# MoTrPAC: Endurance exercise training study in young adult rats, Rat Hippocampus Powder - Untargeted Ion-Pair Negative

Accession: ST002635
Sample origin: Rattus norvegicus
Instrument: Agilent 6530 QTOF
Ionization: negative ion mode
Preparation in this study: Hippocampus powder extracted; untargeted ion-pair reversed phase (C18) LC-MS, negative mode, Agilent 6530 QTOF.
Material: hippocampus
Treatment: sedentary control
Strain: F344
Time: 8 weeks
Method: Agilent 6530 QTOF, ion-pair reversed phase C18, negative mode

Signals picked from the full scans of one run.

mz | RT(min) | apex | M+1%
585.212 | 14.97 | 9.1e3 | 37
572.257 | 14.97 | 6.7e3 | -
582.239 | 14.97 | 5.7e3 | 23
1052.259 | 14.97 | 4.6e3 | 59
1067.531 | 14.97 | 4.6e3 | 66
605.276 | 14.99 | 5.8e4 | 37
602.301 | 14.99 | 4.7e4 | 31
571.247 | 14.99 | 2.0e4 | -
687.273 | 14.99 | 4.6e3 | 47
690.247 | 15.00 | 8.8e3 | 46
860.189 | 15.00 | 6.1e3 | 39
603.351 | 15.04 | 9.0e3 | 21
339.200 | 15.05 | 3.9e4 | 23
510.293 | 15.05 | 8.0e3 | -
597.304 | 15.07 | 1.7e4 | 39
483.272 | 15.07 | 1.3e4 | 24
808.596 | 15.07 | 5.7e3 | -
424.178 | 15.07 | 5.6e3 | 27
698.286 | 15.09 | 9.2e4 | 34
695.312 | 15.09 | 8.1e4 | 42
61.989 | 15.09 | 8.0e4 | -
124.984 | 15.09 | 8.1e3 | -
496.312 | 15.09 | 4.5e3 | 33
405.260 | 15.09 | 4.5e3 | -
554.303 | 15.15 | 4.7e4 | 28
478.295 | 15.24 | 1.5e4 | 25
326.193 | 15.24 | 1.5e4 | -
524.319 | 15.24 | 1.1e4 | 32
668.315 | 15.24 | 8.6e3 | 31
546.304 | 15.24 | 6.6e3 | 24
583.337 | 15.25 | 4.9e4 | 34
544.328 | 15.25 | 1.3e4 | 32
255.233 | 15.25 | 7.8e3 | 19
838.269 | 15.25 | 6.0e3 | 25
753.293 | 15.25 | 5.8e3 | 35
687.385 | 15.25 | 5.2e3 | 42
1004.338 | 15.27 | 4.9e3 | 42
452.279 | 15.29 | 3.0e4 | 22
537.257 | 15.29 | 5.6e3 | 21
727.277 | 15.30 | 1.3e4 | 27
947.611 | 15.30 | 7.4e3 | 54
722.534 | 15.30 | 5.8e3 | 38
557.322 | 15.32 | 2.7e5 | 29
554.347 | 15.32 | 2.6e5 | 31
1052.654 | 15.32 | 4.5e4 | 47
642.299 | 15.32 | 2.8e4 | 28
636.350 | 15.32 | 2.3e4 | 32
639.324 | 15.32 | 2.3e4 | 35
1137.631 | 15.32 | 1.8e4 | 58
812.254 | 15.32 | 1.8e4 | 31
1049.679 | 15.32 | 1.1e4 | 68
480.310 | 15.32 | 7.4e3 | -
721.327 | 15.32 | 6.1e3 | 28
724.302 | 15.32 | 4.6e3 | 26
146.966 | 15.34 | 3.1e4 | -
897.231 | 15.34 | 1.2e4 | 30
982.209 | 15.34 | 8.9e3 | 27
1067.186 | 15.34 | 6.0e3 | 34
1152.163 | 15.35 | 5.3e3 | 27
550.335 | 15.37 | 7.1e3 | 39
281.249 | 15.37 | 4.9e3 | 17
1030.352 | 15.37 | 4.6e3 | 62
563.272 | 15.39 | 7.9e3 | 18
973.626 | 15.39 | 5.3e3 | 61
478.294 | 15.40 | 3.4e4 | 25
528.310 | 15.40 | 9.3e3 | 41
1163.647 | 15.40 | 7.1e3 | 55
580.362 | 15.42 | 9.4e4 | 33
437.291 | 15.42 | 1.2e4 | 34
1078.669 | 15.42 | 1.2e4 | 51
662.365 | 15.42 | 8.5e3 | 37
665.341 | 15.42 | 8.5e3 | 38
59.015 | 15.42 | 6.1e3 | -
583.337 | 15.44 | 1.2e5 | 29
668.315 | 15.44 | 1.7e4 | 29
838.269 | 15.44 | 1.1e4 | 34
753.292 | 15.44 | 9.7e3 | 33
923.247 | 15.44 | 8.4e3 | 34
1104.684 | 15.44 | 8.4e3 | 59
1008.223 | 15.45 | 6.3e3 | 44
1093.201 | 15.45 | 5.0e3 | 39
1178.178 | 15.45 | 5.0e3 | 26
327.233 | 15.47 | 3.9e4 | 30
412.211 | 15.47 | 1.4e4 | 23
409.236 | 15.47 | 1.0e4 | 30
848.581 | 15.47 | 8.9e3 | 64
822.568 | 15.47 | 6.1e3 | 44
599.321 | 15.50 | 3.4e4 | 30
684.298 | 15.50 | 7.3e3 | 38
640.346 | 15.50 | 7.1e3 | 30
436.283 | 15.55 | 1.7e4 | -
824.581 | 15.55 | 1.2e4 | 63
303.233 | 15.57 | 4.7e5 | 23
629.455 | 15.57 | 1.1e5 | 46
607.473 | 15.57 | 6.0e4 | 45
473.283 | 15.57 | 5.5e4 | 32
385.236 | 15.57 | 3.8e4 | 28
714.433 | 15.57 | 1.5e4 | 56
470.214 | 15.57 | 1.3e4 | 35
711.459 | 15.57 | 1.2e4 | 48
